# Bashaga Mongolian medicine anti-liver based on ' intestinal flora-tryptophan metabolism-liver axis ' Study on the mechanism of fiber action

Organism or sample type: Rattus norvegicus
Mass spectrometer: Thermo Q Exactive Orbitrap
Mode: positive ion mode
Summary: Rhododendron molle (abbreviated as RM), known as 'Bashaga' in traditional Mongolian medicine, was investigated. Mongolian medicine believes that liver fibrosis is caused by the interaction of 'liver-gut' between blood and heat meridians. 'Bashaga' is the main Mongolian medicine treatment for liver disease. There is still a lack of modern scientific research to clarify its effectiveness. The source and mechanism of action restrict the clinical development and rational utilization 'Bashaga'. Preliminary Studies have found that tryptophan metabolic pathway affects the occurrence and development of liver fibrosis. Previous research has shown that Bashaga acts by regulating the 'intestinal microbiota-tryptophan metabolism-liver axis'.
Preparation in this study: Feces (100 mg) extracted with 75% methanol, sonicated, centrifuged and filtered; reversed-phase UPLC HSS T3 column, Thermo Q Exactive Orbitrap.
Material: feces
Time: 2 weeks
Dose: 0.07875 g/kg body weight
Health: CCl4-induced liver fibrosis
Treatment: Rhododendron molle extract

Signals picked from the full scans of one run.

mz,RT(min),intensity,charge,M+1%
311.1603,3.15,1.1e6,-,-
283.1754,3.15,5.5e5,-,-
297.1812,3.18,2.3e6,1,17
319.1655,3.18,1.6e6,1,18
335.1604,3.18,1.2e6,-,-
248.1495,3.18,9.4e5,-,-
168.0658,3.18,9.4e5,-,-
198.1128,3.18,6.4e5,-,-
383.1816,3.18,5.1e5,-,-
285.1811,3.18,4.7e5,-,-
345.1812,3.18,4.4e5,-,-
328.2233,3.18,4.4e5,-,-
288.1808,3.18,3.8e5,-,-
338.2076,3.18,3.4e5,-,-
351.1919,3.18,3.4e5,-,-
197.0925,3.18,2.9e5,-,-
277.1549,3.18,2.6e5,-,-
303.1345,3.18,2.6e5,-,-
296.1860,3.18,2.5e5,-,-
113.9683,3.18,2.1e5,-,-
473.2285,3.18,2.1e5,-,-
154.9971,3.18,1.9e5,-,-
180.1022,3.22,2.5e6,-,-
197.1288,3.22,2.0e6,-,-
234.1240,3.22,1.9e6,-,-
165.9832,3.22,1.9e6,-,-
220.1546,3.22,1.8e6,-,-
190.1342,3.22,1.5e6,-,-
249.1600,3.22,1.2e6,-,-
393.1521,3.22,1.1e6,-,-
266.1753,3.22,7.8e5,-,-
311.1965,3.22,7.3e5,-,-
321.1811,3.22,6.9e5,-,-
273.1810,3.22,6.2e5,-,-
457.1970,3.22,6.2e5,-,-
134.0967,3.22,5.1e5,-,-
263.1393,3.22,4.7e5,-,-
332.2179,3.22,4.5e5,-,-
115.0758,3.22,4.0e5,-,-
280.0819,3.22,3.9e5,-,-
